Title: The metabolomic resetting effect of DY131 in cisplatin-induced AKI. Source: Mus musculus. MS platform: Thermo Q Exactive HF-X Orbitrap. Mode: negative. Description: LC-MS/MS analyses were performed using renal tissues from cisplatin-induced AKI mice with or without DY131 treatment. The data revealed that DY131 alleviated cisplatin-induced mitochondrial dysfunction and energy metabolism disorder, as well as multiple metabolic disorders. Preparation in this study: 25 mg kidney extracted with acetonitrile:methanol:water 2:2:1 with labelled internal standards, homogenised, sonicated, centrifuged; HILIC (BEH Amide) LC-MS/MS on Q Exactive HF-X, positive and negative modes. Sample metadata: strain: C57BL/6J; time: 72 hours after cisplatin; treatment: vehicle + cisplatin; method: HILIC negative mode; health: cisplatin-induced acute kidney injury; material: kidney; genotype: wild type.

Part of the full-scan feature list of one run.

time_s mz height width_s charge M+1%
12 191.055 1.3e4 8 - -
13 258.957 1.9e4 9 - -
13 172.097 1.8e4 9 - -
14 86.024 4.5e4 17 - -
14 153.029 1.9e4 7 - -
14 223.019 1.8e4 16 - -
15 128.900 1.7e4 8 - -
16 91.029 2.6e4 12 - -
16 210.009 2.2e4 14 - -
16 192.065 2.2e4 6 - -
17 92.024 2.4e4 12 - -
17 368.208 1.7e4 10 - -
17 347.037 1.2e4 10 - -
17 205.159 1.1e4 8 - -
18 171.102 8.9e4 7 - -
19 169.061 2.2e4 9 - -
34 130.943 1.9e5 5 - -
41 826.594 2.5e5 4 - -
42 141.964 2.1e5 4 - -
42 144.044 1.4e5 9 - -
44 377.236 2.3e5 5 - -
44 482.120 2.3e5 7 - -
44 207.050 1.5e5 14 - -
45 399.274 2.9e5 8 - -
45 111.019 1.9e5 8 - -
46 138.969 1.3e5 95 - -
46 80.964 1.2e5 10 - -
47 496.245 1.7e5 7 - -
47 152.034 1.3e5 108 - -
48 235.936 2.6e5 4 - -
48 745.500 2.4e5 3 - -
48 155.960 1.5e5 17 - -
49 476.278 2.8e5 12 - -
49 107.049 2.3e5 4 - -
49 166.993 1.5e5 14 - -
49 136.942 1.8e5 14 - -
49 185.154 1.1e5 5 - -
50 146.023 2.2e5 14 - -
50 94.029 4.6e4 8 - -
51 225.007 1.5e5 5 - -
